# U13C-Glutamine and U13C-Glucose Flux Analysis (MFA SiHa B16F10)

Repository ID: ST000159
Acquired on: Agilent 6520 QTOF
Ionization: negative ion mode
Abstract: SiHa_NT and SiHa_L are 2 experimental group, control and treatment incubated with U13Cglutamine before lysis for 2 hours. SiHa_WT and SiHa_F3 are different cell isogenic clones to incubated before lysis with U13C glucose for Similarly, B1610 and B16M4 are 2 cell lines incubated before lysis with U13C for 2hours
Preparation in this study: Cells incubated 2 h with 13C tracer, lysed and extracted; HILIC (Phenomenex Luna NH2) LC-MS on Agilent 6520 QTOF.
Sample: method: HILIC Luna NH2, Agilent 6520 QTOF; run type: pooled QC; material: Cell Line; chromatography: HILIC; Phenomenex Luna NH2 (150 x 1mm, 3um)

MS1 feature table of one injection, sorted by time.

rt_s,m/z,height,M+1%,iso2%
1286,529.973,1.7e3,-,-
1287,150.941,1.2e3,-,-
1287,390.964,1.2e3,-,-
1289,248.870,1.9e3,-,-
1289,999.922,1.2e3,-,-
1289,546.841,1.2e3,-,-
1290,545.846,1.5e3,-,-
1290,438.890,1.2e3,-,-
1291,362.899,1.9e3,29,-
1291,561.830,1.5e3,-,-
1292,308.839,1.5e3,-,-
1293,362.895,1.6e3,35,-
1293,195.034,1.6e3,-,-
1293,416.275,1.4e3,-,-
1294,399.864,3.2e3,-,-
1295,413.862,3.9e3,-,-
1295,581.811,1.9e3,-,-
1297,562.846,1.7e3,-,-
1297,597.824,1.6e3,-,-
1297,249.021,1.4e3,-,-
1297,598.824,1.3e3,-,-
1298,356.851,1.4e3,-,-
1298,350.919,1.2e3,-,-
1298,311.090,1.2e3,-,-
1299,562.838,1.6e3,-,-
1299,443.874,1.2e3,-,-
1300,276.928,1.7e3,-,-
1301,270.933,3.3e3,-,-
1301,449.290,1.2e3,-,-
1302,254.961,1.7e3,-,-
1302,514.948,1.2e3,-,-
1303,838.747,1.3e3,-,-
1303,295.893,1.3e3,-,-
1303,576.828,1.2e3,-,-
1304,271.098,1.2e3,-,-
1305,314.883,2.3e3,-,-
1305,452.827,2.0e3,-,-
1305,192.073,1.3e3,-,-
1305,538.804,1.2e3,-,-
1306,212.912,3.0e3,-,-
1306,408.830,2.4e3,-,-
1307,486.672,2.0e3,52,-
1307,581.818,1.9e3,-,-
1307,208.935,1.2e3,-,-
1307,974.350,1.2e3,-,-
1307,708.781,1.2e3,-,-
1308,330.898,2.5e3,-,-
1308,390.824,1.8e3,-,-
1308,478.840,1.6e3,-,-
1310,150.944,1.3e3,-,-
1311,285.099,1.7e3,-,-
1311,308.841,1.6e3,-,-
1311,598.820,1.3e3,-,-
1312,492.799,1.7e3,35,-
1312,373.864,1.4e3,-,-
1313,286.913,1.2e3,-,-
1314,330.897,2.7e3,27,-
1314,271.882,1.8e3,-,-
1314,416.268,1.4e3,-,-
1315,196.995,1.5e3,-,-
1315,208.936,1.3e3,-,-
1316,839.745,1.2e3,-,-
1317,543.849,2.3e3,-,-
1317,248.871,1.7e3,-,-
1318,198.960,1.5e3,-,-
1319,595.807,1.9e3,-,-
1319,390.815,1.7e3,-,-
1319,516.824,1.6e3,-,-
1319,538.802,1.2e3,-,-
1320,332.877,1.8e3,-,-
1320,512.797,1.4e3,-,-
1321,195.034,1.6e3,-,-
1321,450.784,1.5e3,-,-
1322,880.022,1.3e3,-,-
1322,556.813,1.2e3,-,-
1323,392.842,1.4e3,-,-
1323,350.915,1.3e3,-,-
1324,434.834,1.3e3,-,-
1325,382.907,1.4e3,-,-
1325,762.766,1.4e3,-,-
1325,557.179,1.2e3,-,-
1326,390.825,1.9e3,-,-
1327,177.039,1.4e3,-,-
1328,332.881,1.9e3,-,-
1328,561.828,1.6e3,-,-
1328,192.955,1.3e3,-,-
1329,319.889,2.6e3,-,-
1329,285.098,1.4e3,-,-
1329,308.838,1.3e3,-,-
1330,640.785,2.3e3,-,-
1330,452.823,2.0e3,-,-
1330,597.823,1.9e3,-,-
1330,562.840,1.8e3,-,-
1330,762.762,1.4e3,-,-
1330,459.832,1.3e3,-,-
1330,538.944,1.3e3,-,-
1331,778.777,1.2e3,-,-
1331,538.808,1.2e3,-,-
1332,432.833,2.2e3,27,-
1332,463.998,1.4e3,-,-
1332,582.811,1.2e3,-,-
1333,581.940,2.6e3,-,-
1333,543.958,2.1e3,-,-
1333,198.955,1.7e3,-,-
1333,597.891,1.2e3,-,-
1334,526.999,2.6e3,-,-
1334,701.799,2.3e3,-,-
1334,550.766,1.7e3,-,-
1334,479.972,1.6e3,-,-
1335,604.817,2.3e3,-,-
1335,447.034,1.5e3,-,-
1336,195.033,1.9e3,-,-
1336,254.958,1.5e3,-,-
1337,559.938,3.0e3,-,-
1337,623.824,2.5e3,-,-
1337,340.897,1.9e3,-,-
1337,176.939,1.7e3,-,-
1337,563.938,1.2e3,-,-
1338,379.910,3.6e3,-,-
1338,624.821,1.8e3,-,-
1338,483.883,1.2e3,-,-
1339,490.800,3.3e3,-,-
1339,330.998,1.7e3,-,-
1339,545.846,1.4e3,-,-
1340,330.849,4.1e3,-,-
1340,317.892,2.7e3,-,-
1340,381.906,2.2e3,-,-
1340,786.760,1.8e3,-,-
1340,486.800,1.2e3,-,-
1340,417.872,1.2e3,-,-
1341,562.846,1.8e3,-,-
1341,1001.919,1.2e3,-,-
1342,390.819,2.0e3,-,-
1342,597.828,1.8e3,-,-
1342,350.918,1.4e3,-,-
1344,561.821,1.9e3,-,-
1345,332.877,1.7e3,-,-
1346,392.848,1.5e3,-,-
1347,270.932,2.5e3,-,-
1347,486.805,1.3e3,-,-
1348,443.868,1.4e3,-,-
1348,865.742,1.3e3,75,-
1349,374.855,3.4e3,-,-
1349,604.814,2.3e3,-,-
1349,503.839,1.2e3,-,-
1350,434.839,1.2e3,-,-
1351,314.882,2.4e3,-,-
1351,176.932,2.2e3,-,-
1351,285.047,2.0e3,-,-
1351,562.836,1.6e3,-,-
1351,275.106,1.5e3,-,-
1351,296.885,1.4e3,-,-
1352,674.796,1.3e3,-,-
1352,538.942,1.2e3,-,-
1353,550.765,1.7e3,-,-
1353,350.917,1.6e3,-,-
1353,208.071,1.5e3,-,-
1353,296.881,1.2e3,-,-
1354,276.929,1.8e3,-,-
1354,176.979,1.3e3,-,-
1355,392.849,1.7e3,-,-
1355,168.965,1.6e3,-,-
1355,438.882,1.6e3,-,-
1355,272.935,1.3e3,-,-
1355,806.989,1.3e3,-,-
1356,260.920,3.5e3,-,-
1356,491.801,1.6e3,-,-
1356,356.848,1.4e3,-,-
1357,664.783,1.3e3,-,-
1357,373.864,1.3e3,-,-
1358,320.887,2.0e3,-,-
1358,254.958,1.6e3,-,-
1360,434.974,1.6e3,-,-
1361,562.843,1.8e3,-,-
1361,698.772,1.3e3,-,-
1361,967.001,1.2e3,-,-
1362,560.807,3.8e3,-,-
1362,208.936,1.2e3,-,-
1362,434.841,1.2e3,-,-
1363,681.793,3.4e3,-,-
1364,551.196,3.3e3,33,-
1364,512.799,1.6e3,37,-
1364,779.770,1.2e3,-,-
1365,348.859,3.1e3,-,-
1365,551.707,1.9e3,-,-
1365,561.827,1.6e3,-,-
1367,362.897,2.0e3,-,-
1367,804.772,1.7e3,-,-
1367,193.057,1.3e3,-,-
1368,1103.390,1.7e3,61,-
1368,177.042,1.4e3,-,-
1368,674.798,1.3e3,-,-
1369,551.813,1.5e3,-,-
1369,438.888,1.4e3,-,-
1369,150.943,1.2e3,-,-
1369,265.005,1.2e3,-,-
1369,98.954,1.2e3,-,-
1370,176.935,2.3e3,-,-
1370,521.847,2.2e3,-,-
1370,390.816,1.9e3,-,-
